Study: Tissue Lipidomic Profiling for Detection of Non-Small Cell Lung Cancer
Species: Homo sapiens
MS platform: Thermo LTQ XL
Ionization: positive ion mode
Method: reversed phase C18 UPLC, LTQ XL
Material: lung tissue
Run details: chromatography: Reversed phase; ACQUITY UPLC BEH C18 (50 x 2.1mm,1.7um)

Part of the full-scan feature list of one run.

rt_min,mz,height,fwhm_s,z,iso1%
9.61,734.963,9.4e3,8,-,-
9.61,735.220,9.2e3,12,2,139
9.61,734.137,8.9e3,7,-,-
9.61,1111.717,5.0e3,9,-,-
9.63,163.352,5.6e4,5,-,-
9.63,1486.124,4.1e4,19,1,74
9.63,199.107,2.4e4,8,-,-
9.63,735.444,2.3e4,6,-,-
9.63,1491.121,2.1e4,11,1,67
9.63,734.861,1.7e4,13,2,61
9.63,734.833,1.7e4,13,1,53
9.63,734.839,1.4e4,8,1,63
9.63,734.901,1.4e4,7,2,125
9.63,735.278,1.2e4,9,2,70
9.63,734.298,1.2e4,13,-,-
9.63,735.026,1.1e4,14,3,99
9.63,735.156,1.0e4,9,-,-
9.63,735.077,1.0e4,15,3,167
9.63,1122.840,9.9e3,5,-,-
9.63,735.102,9.5e3,13,-,-
9.63,1464.103,9.2e3,14,1,76
9.63,735.202,8.5e3,11,-,-
9.63,733.573,8.5e3,9,-,-
9.63,796.424,6.4e3,14,-,-
9.63,737.899,5.3e3,8,-,-
9.64,273.506,2.0e4,10,-,-
9.64,734.917,1.5e4,12,2,112
9.64,734.322,1.5e4,7,2,116
9.64,734.954,1.2e4,9,3,104
9.64,1136.835,1.2e4,8,-,-
9.64,734.238,1.0e4,9,-,-
9.64,822.545,9.6e3,9,-,-
9.64,1480.126,9.2e3,10,-,-
9.64,735.173,6.6e3,11,-,-
9.64,757.623,5.4e3,11,-,-
9.66,734.759,2.6e4,14,1,36
9.66,735.006,1.5e4,6,3,83
9.66,734.889,1.5e4,16,2,76
9.66,734.294,1.4e4,11,-,-
9.66,734.261,1.4e4,10,2,135
9.66,735.050,8.3e3,14,3,137
9.67,734.342,1.9e4,12,3,161
9.67,734.992,1.4e4,14,3,88
9.67,735.401,1.4e4,17,-,-
9.67,734.906,1.4e4,16,3,84
9.67,735.360,1.3e4,16,-,-
9.67,734.252,1.3e4,13,-,-
9.67,734.948,1.2e4,12,-,-
9.67,738.596,1.1e4,11,-,-
9.67,734.307,1.0e4,14,-,-
9.67,735.232,1.0e4,4,-,-
9.67,1493.131,9.9e3,13,2,196
9.67,736.866,7.5e3,6,-,-
9.67,1468.323,7.0e3,9,-,-
9.67,728.828,6.4e3,14,-,-
9.68,734.806,2.1e4,16,2,54
9.68,735.438,1.9e4,14,-,-
9.68,734.877,1.3e4,8,3,74
9.68,734.931,1.3e4,6,3,77
9.68,735.338,7.5e3,7,-,-
9.68,1142.344,6.8e3,9,-,-
9.70,183.646,5.3e4,21,-,-
9.70,197.246,5.2e4,9,-,-
9.70,634.542,3.5e4,14,1,40
9.70,199.109,3.0e4,8,-,-
9.70,183.896,2.5e4,18,-,-
9.70,734.793,2.1e4,16,2,60
9.70,429.251,2.1e4,13,-,-
9.70,730.544,1.9e4,17,1,41
9.70,1488.133,1.9e4,22,1,40
9.70,1495.072,1.6e4,8,-,-
9.70,734.969,1.6e4,11,3,83
9.70,965.810,1.5e4,12,-,-
9.70,735.352,1.4e4,14,3,149
9.70,618.120,1.3e4,12,-,-
9.70,564.536,1.2e4,14,-,-
9.70,728.556,1.1e4,20,-,-
9.70,734.984,1.1e4,12,3,79
9.70,735.227,1.1e4,12,-,-
9.70,1149.847,1.1e4,7,-,-
9.70,734.080,1.0e4,8,-,-
9.70,735.195,1.0e4,14,-,-
9.70,190.780,9.8e3,12,-,-
9.70,736.754,9.7e3,7,-,-
9.70,735.185,8.6e3,8,-,-
9.70,788.978,6.9e3,4,-,-
9.70,1125.356,6.2e3,5,2,191
9.71,735.489,2.4e4,14,-,-
9.71,166.242,1.9e4,15,-,-
9.71,759.072,1.4e4,13,-,-
9.71,734.330,1.4e4,15,2,109
9.71,735.060,1.1e4,8,3,135
9.71,199.115,9.0e3,14,-,-
9.71,735.270,7.4e3,5,-,-
9.71,197.166,6.6e3,5,-,-
9.73,186.855,1.7e4,14,-,-
9.73,1494.248,1.3e4,8,-,-
9.73,320.989,5.2e3,11,-,-
9.73,736.908,4.7e3,6,-,-
9.74,760.709,3.1e4,20,-,-
9.74,735.635,2.5e4,8,-,-
9.74,760.470,2.4e4,7,-,-
9.74,1494.091,2.0e4,6,-,-
9.74,1499.163,1.7e4,8,-,-
9.74,734.283,1.3e4,10,-,-
9.74,734.841,1.3e4,9,-,-
9.74,186.984,7.7e3,15,-,-
9.76,734.642,5.1e4,11,-,-
9.76,731.580,1.1e4,13,-,-
9.77,197.243,4.3e4,4,-,-
9.77,1494.224,2.0e4,14,1,95
9.77,761.677,1.8e4,23,-,-
9.79,760.674,4.9e4,23,1,43
9.79,760.510,4.7e4,12,1,68
9.79,169.022,2.4e4,7,-,-
9.79,760.923,1.7e4,13,-,-
9.79,760.801,1.6e4,10,-,-
9.79,760.835,1.5e4,6,-,-
9.79,760.903,1.3e4,18,2,86
9.79,760.866,1.1e4,12,-,-
9.79,760.933,1.0e4,9,2,98
9.79,788.966,9.1e3,5,-,-
9.79,1142.355,8.3e3,4,-,-
9.79,766.717,5.2e3,7,-,-
9.80,760.705,2.9e4,4,-,-
9.80,199.104,1.8e4,19,-,-
9.80,761.486,1.8e4,17,-,-
9.80,760.305,1.2e4,4,2,134
9.80,283.657,6.7e3,6,-,-
9.80,190.784,5.7e3,5,-,-
9.82,1491.188,5.3e4,17,1,101
9.82,760.682,4.9e4,11,1,44
9.82,768.554,4.9e4,19,1,69
9.82,761.661,3.5e4,20,-,-
9.82,761.501,2.7e4,18,-,-
9.82,760.405,2.1e4,14,3,103
9.82,762.556,1.8e4,18,-,-
9.82,760.397,1.8e4,13,3,120
9.82,760.281,1.8e4,8,2,113
9.82,731.584,1.5e4,12,-,-
9.82,761.459,1.3e4,15,-,-
9.83,761.654,3.8e4,16,-,-
9.83,618.128,1.2e4,16,-,-
9.83,171.577,1.0e4,7,-,-
9.83,171.688,9.4e3,11,-,-
9.83,761.873,9.2e3,8,-,-
9.83,524.538,6.9e3,10,-,-
9.85,811.569,4.1e4,22,-,-
9.85,810.531,3.3e4,8,-,-
9.85,734.677,2.8e4,9,-,-
9.85,810.690,2.2e4,9,-,-
9.85,810.492,2.1e4,14,-,-
9.85,810.724,1.9e4,13,1,60
9.85,174.468,1.8e4,5,-,-
9.85,760.348,1.7e4,5,2,113
9.85,810.481,1.7e4,8,-,-
9.85,760.379,1.5e4,17,3,146
9.85,760.331,1.5e4,12,2,109
9.85,761.450,1.4e4,11,-,-
9.85,760.323,1.4e4,12,2,120
9.85,761.715,1.3e4,14,-,-
9.85,810.429,8.8e3,5,3,121
9.86,763.614,2.6e4,9,-,-
9.86,273.506,2.5e4,7,-,-
9.86,811.552,2.3e4,19,1,32
9.86,810.712,1.9e4,14,1,60
9.86,760.813,1.8e4,19,2,51
9.86,763.032,1.5e4,16,-,-
9.86,760.372,1.4e4,17,2,100
9.86,761.098,1.4e4,12,3,80
9.86,241.458,1.2e4,16,-,-
9.86,810.451,1.2e4,14,-,-
9.86,761.363,1.1e4,12,3,203
9.86,315.372,9.7e3,13,-,-
9.86,197.168,8.6e3,14,-,-
9.88,169.022,5.3e4,9,-,-
9.88,174.579,3.3e4,6,-,-
9.88,199.105,3.0e4,12,-,-
9.88,814.612,2.9e4,17,-,-
9.88,876.555,9.6e3,21,-,-
9.88,169.133,9.3e3,14,-,-
9.89,760.437,2.0e4,15,2,51
9.89,810.429,8.6e3,14,3,123
9.89,811.730,8.6e3,13,-,-
9.89,761.294,8.5e3,9,-,-
9.91,760.496,5.0e4,15,-,-
9.91,174.580,2.7e4,6,-,-
9.91,762.571,2.3e4,5,-,-
9.91,760.419,1.7e4,14,1,62
9.91,760.856,1.5e4,7,-,-
9.91,760.363,1.5e4,22,-,-
9.91,196.252,1.4e4,13,-,-
9.91,759.588,1.1e4,13,-,-
9.91,199.099,9.9e3,5,-,-
9.91,761.758,9.5e3,12,-,-
9.91,810.405,7.5e3,9,3,161
9.91,1200.363,7.2e3,8,-,-
9.91,564.537,6.2e3,6,-,-
9.91,196.372,5.8e3,8,-,-
9.92,190.149,4.5e4,23,-,-
